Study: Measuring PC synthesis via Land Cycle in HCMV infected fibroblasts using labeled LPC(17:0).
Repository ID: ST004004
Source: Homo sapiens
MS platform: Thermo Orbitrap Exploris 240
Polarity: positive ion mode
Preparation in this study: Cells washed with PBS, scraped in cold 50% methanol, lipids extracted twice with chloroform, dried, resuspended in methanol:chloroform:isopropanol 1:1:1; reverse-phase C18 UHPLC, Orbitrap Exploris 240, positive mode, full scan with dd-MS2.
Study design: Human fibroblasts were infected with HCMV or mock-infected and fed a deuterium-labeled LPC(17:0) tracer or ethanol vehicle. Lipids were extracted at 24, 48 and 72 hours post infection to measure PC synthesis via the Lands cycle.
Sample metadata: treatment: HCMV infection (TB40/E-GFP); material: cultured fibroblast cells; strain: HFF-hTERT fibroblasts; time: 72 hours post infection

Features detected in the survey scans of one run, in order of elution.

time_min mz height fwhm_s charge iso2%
5.50 497.2851 9.6e4 5 1 -
5.51 549.4160 2.8e5 5 2 -
5.51 296.2949 1.8e5 6 1 -
5.51 742.5682 1.6e5 4 1 -
5.51 991.5929 9.9e4 6 - -
5.52 437.4101 4.3e5 5 1 -
5.52 453.3212 3.0e5 6 1 -
5.52 300.2898 1.1e5 5 - -
5.53 303.2084 9.1e4 6 - -
5.53 264.9980 8.7e4 5 - -
5.54 317.3050 8.8e5 6 1 -
5.54 696.4319 5.5e5 3 1 -
5.54 535.2538 4.6e5 4 1 -
5.54 283.2632 4.2e5 16 - -
5.54 487.4470 4.0e5 5 1 -
5.54 715.5282 3.7e5 5 1 12
5.54 631.3088 2.6e5 5 1 -
5.54 704.4865 2.6e5 8 1 18
5.54 434.1696 2.5e5 5 1 -
5.54 698.5413 2.3e5 4 1 -
5.54 493.3137 2.2e5 5 - -
5.54 668.4006 2.0e5 4 - -
5.54 527.4027 1.9e5 4 2 -
5.54 356.2118 1.7e5 9 - -
5.54 274.9823 1.5e5 3 - -
5.54 609.3273 1.4e5 4 - -
5.54 736.5124 1.2e5 9 - -
5.54 682.4168 1.0e5 3 - -
5.54 237.0793 9.4e4 6 - -
5.54 365.2834 9.4e4 6 - -
5.54 479.1911 9.3e4 4 - -
5.54 572.4523 8.8e4 7 - -
5.54 387.2653 8.8e4 5 - -
5.54 360.3279 8.6e4 7 - -
5.54 401.2575 8.1e4 5 - -
5.55 710.4967 2.3e5 9 1 -
5.55 683.5020 1.0e5 6 1 -
5.55 337.2714 9.2e4 5 - -
5.55 709.5174 8.7e4 6 - -
5.56 454.3889 2.0e5 4 1 -
